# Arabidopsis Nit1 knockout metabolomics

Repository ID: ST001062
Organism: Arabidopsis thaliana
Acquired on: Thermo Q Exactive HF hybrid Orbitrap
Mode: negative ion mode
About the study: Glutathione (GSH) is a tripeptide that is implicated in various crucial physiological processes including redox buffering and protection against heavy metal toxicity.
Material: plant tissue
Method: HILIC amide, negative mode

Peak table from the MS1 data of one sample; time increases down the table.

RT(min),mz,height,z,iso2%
5.17,315.8847,9.0e5,1,61
5.17,216.8766,5.1e5,-,-
5.17,421.1655,4.6e5,1,-
5.17,355.8554,2.9e5,-,-
5.17,191.8545,2.2e5,-,-
5.18,91.0024,2.0e6,-,-
5.18,239.0772,3.3e5,-,-
5.20,301.0203,7.5e5,1,-
5.21,72.9918,1.0e6,-,-
5.21,371.0986,5.6e5,1,-
5.21,89.0231,5.2e5,-,-
5.22,341.0848,3.6e6,1,8
5.22,487.1251,2.3e6,1,6
5.22,189.0034,2.0e6,1,-
5.22,322.0934,8.3e5,1,-
5.22,311.1350,4.8e5,1,-
5.22,381.0313,4.1e5,-,-
5.25,297.1192,3.0e6,1,-
5.26,100.9324,6.5e5,-,-
5.26,141.8670,2.4e5,-,-
5.26,395.1926,2.3e5,1,-
5.26,160.8411,8.9e5,-,-
5.27,557.0216,2.2e6,1,12
5.27,87.0075,1.8e6,-,-
5.27,486.1409,1.8e6,1,6
5.27,299.9854,1.4e6,1,9
5.27,119.2659,8.9e5,-,-
5.27,119.2687,4.4e5,-,-
5.27,315.0116,4.4e5,-,-
5.27,241.0023,4.0e5,-,-
5.27,320.9593,3.0e5,-,-
5.27,194.9269,2.4e5,-,-
5.28,483.2730,2.8e5,1,-
5.29,475.1461,5.5e5,1,-
5.29,576.1125,2.7e5,-,-
5.30,505.2577,2.1e6,1,-
5.30,91.0024,1.9e6,1,-
5.30,258.0112,3.9e5,-,-
5.31,101.0232,5.7e5,-,-
5.32,117.0182,5.3e5,-,-
5.32,89.0231,5.3e5,-,-
5.32,83.0126,4.0e5,-,-
5.32,243.8991,2.2e5,-,-
5.33,129.0182,3.8e6,1,1
5.33,327.1087,1.6e6,1,-
5.33,554.3468,1.5e6,1,-
5.33,223.0457,1.1e6,1,-
5.34,494.0801,3.5e6,1,9
5.34,100.0028,1.1e6,-,-
5.34,177.0397,4.9e5,1,-
5.35,91.0025,1.6e6,-,-
5.35,175.0240,1.4e6,1,-
5.35,241.8988,7.9e5,-,-
5.35,117.0181,4.7e5,-,-
5.35,507.2737,4.0e5,1,-
5.36,85.0282,8.3e5,-,-
5.36,133.0131,5.5e5,-,-
5.36,146.9649,4.6e5,-,-
5.36,606.1232,4.4e5,1,-
5.37,483.2732,3.7e5,1,-
5.38,87.0075,1.1e6,-,-
5.38,115.0025,6.3e5,-,-
5.38,505.2579,3.2e6,1,-
5.38,100.0028,1.1e6,-,-
5.38,554.3468,9.2e5,-,-
5.38,72.9918,8.6e5,-,-
5.38,101.0232,5.5e5,-,-
5.38,209.0663,2.6e5,-,-
5.38,400.0743,2.4e5,-,-
5.39,273.0255,5.8e5,1,-
5.39,325.1142,4.9e5,1,-
5.39,117.0182,4.9e5,-,-
5.40,365.1819,2.3e5,-,-
5.41,115.0024,1.0e6,-,-
5.41,100.0028,9.2e5,-,-
5.41,492.1042,3.4e5,-,-
5.42,91.0024,1.9e6,-,-
5.42,132.8667,6.5e5,-,-
5.43,279.0373,6.1e5,1,-
5.43,606.1232,5.7e5,1,-
5.43,189.0333,2.9e5,-,-
5.43,497.1679,2.3e5,1,-
5.44,115.0024,1.8e6,-,-
5.44,339.0910,1.1e6,-,-
5.44,342.0801,8.2e5,-,-
5.44,701.1353,3.3e5,1,-
5.44,225.0661,3.1e5,-,-
5.44,436.0745,3.1e5,-,-
5.46,480.0644,3.7e6,1,9
5.46,297.1193,1.2e6,1,-
5.46,71.0125,9.4e5,-,-
5.46,531.0998,6.3e5,-,-
5.46,717.1091,2.3e5,-,-
5.47,84.7677,2.2e6,-,-
5.47,115.0024,2.0e6,1,-
5.47,179.0706,1.5e6,1,-
5.47,135.0440,1.4e6,-,-
5.47,84.7693,1.2e6,-,-
5.47,164.0468,1.1e6,1,-
5.47,679.1530,5.6e5,1,-
